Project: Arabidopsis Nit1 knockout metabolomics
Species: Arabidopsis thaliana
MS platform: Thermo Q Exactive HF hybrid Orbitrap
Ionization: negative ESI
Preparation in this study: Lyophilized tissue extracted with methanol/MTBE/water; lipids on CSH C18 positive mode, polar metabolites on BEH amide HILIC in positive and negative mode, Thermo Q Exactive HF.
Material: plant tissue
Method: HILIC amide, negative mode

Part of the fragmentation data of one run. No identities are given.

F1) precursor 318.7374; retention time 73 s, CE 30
S, > 30 %: 318.7373. M, 10–30 %: 126.9040. W, ≤ 10 %: 79.6824, 215.2164.

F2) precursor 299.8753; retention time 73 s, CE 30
S, > 30 %: 126.9039. W, ≤ 10 %: 254.8174.

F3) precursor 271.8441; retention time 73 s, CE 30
S, > 30 %: 126.9039. M, 10–30 %: 254.8174, 271.8441.

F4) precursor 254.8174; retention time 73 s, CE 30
S, > 30 %: 126.9040. M, 10–30 %: 175.0241, 254.8176.

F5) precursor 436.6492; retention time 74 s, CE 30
S, > 30 %: 126.9039.

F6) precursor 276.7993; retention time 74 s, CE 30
S, > 30 %: 126.9040, 276.7993.

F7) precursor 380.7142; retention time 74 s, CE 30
S, > 30 %: 126.9040. M, 10–30 %: 380.7143.

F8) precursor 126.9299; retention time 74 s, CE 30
S, > 30 %: 126.9039. W, ≤ 10 %: 126.8767, 126.8805, 126.9258.

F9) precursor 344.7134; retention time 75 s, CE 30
S, > 30 %: 126.9039, 344.7135.

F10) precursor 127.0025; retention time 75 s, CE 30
S, > 30 %: 126.9039. W, ≤ 10 %: 126.8764, 126.8807, 126.9259.

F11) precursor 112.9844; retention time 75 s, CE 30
S, > 30 %: 68.9944. W, ≤ 10 %: 112.9844.

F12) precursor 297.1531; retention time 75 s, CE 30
S, > 30 %: 297.1530. W, ≤ 10 %: 183.0114.

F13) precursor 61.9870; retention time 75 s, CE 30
S, > 30 %: 61.9870.

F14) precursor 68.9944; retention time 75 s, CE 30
S, > 30 %: 68.9944.

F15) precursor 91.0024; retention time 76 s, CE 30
S, > 30 %: 79.7061.

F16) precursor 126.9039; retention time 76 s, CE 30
S, > 30 %: 126.9039. W, ≤ 10 %: 65.0382, 83.0487.

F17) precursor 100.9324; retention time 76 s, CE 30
S, > 30 %: 100.9324. W, ≤ 10 %: 57.0333, 59.0123, 73.0281.

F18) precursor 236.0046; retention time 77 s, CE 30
S, > 30 %: 61.9870.

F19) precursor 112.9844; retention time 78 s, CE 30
S, > 30 %: 68.9944. W, ≤ 10 %: 112.9845.

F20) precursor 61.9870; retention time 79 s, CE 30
S, > 30 %: 61.9870.

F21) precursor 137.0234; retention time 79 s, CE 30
S, > 30 %: 93.0334. M, 10–30 %: 137.0234.

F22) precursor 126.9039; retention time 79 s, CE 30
S, > 30 %: 126.9040. W, ≤ 10 %: 79.9561, 80.9639.

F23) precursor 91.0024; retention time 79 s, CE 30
S, > 30 %: 59.9139, 71.9770, 73.0336.

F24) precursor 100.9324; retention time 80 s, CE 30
S, > 30 %: 100.9324. W, ≤ 10 %: 59.0126, 73.0279.

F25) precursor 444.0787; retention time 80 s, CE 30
S, > 30 %: 61.9870.

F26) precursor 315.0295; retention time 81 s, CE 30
S, > 30 %: 96.9589, 315.0298. M, 10–30 %: 79.9561. W, ≤ 10 %: 95.9511.

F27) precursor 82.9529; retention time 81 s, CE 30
S, > 30 %: 82.9529. W, ≤ 10 %: 66.9579.

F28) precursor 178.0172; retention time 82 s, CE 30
S, > 30 %: 95.9510. M, 10–30 %: 178.0172. W, ≤ 10 %: 96.9590.

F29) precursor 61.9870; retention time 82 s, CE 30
S, > 30 %: 61.9870.

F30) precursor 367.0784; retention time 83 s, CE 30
S, > 30 %: 61.9870. W, ≤ 10 %: 213.5415, 213.5665.

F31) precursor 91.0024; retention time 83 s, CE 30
S, > 30 %: 62.3296.

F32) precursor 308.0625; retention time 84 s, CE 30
S, > 30 %: 61.9870.

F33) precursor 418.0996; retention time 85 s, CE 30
S, > 30 %: 61.9870.

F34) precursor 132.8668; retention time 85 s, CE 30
S, > 30 %: 132.8668. W, ≤ 10 %: 71.0124, 115.0028, 127.9297.

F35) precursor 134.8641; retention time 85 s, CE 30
S, > 30 %: 134.8643. M, 10–30 %: 134.8934.

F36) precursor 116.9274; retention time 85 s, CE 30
S, > 30 %: 116.9274. M, 10–30 %: 73.0282, 99.9246. W, ≤ 10 %: 63.0393.

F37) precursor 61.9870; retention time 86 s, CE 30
S, > 30 %: 61.9870.

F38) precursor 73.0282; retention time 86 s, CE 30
S, > 30 %: 73.0283. M, 10–30 %: 54.2512, 68.4478, 69.9456.

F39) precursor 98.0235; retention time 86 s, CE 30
S, > 30 %: 98.0236. W, ≤ 10 %: 55.8766, 63.4731, 67.6688, 91.6386.

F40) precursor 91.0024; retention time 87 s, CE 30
S, > 30 %: 51.7966, 53.9241, 58.1390, 64.5482.
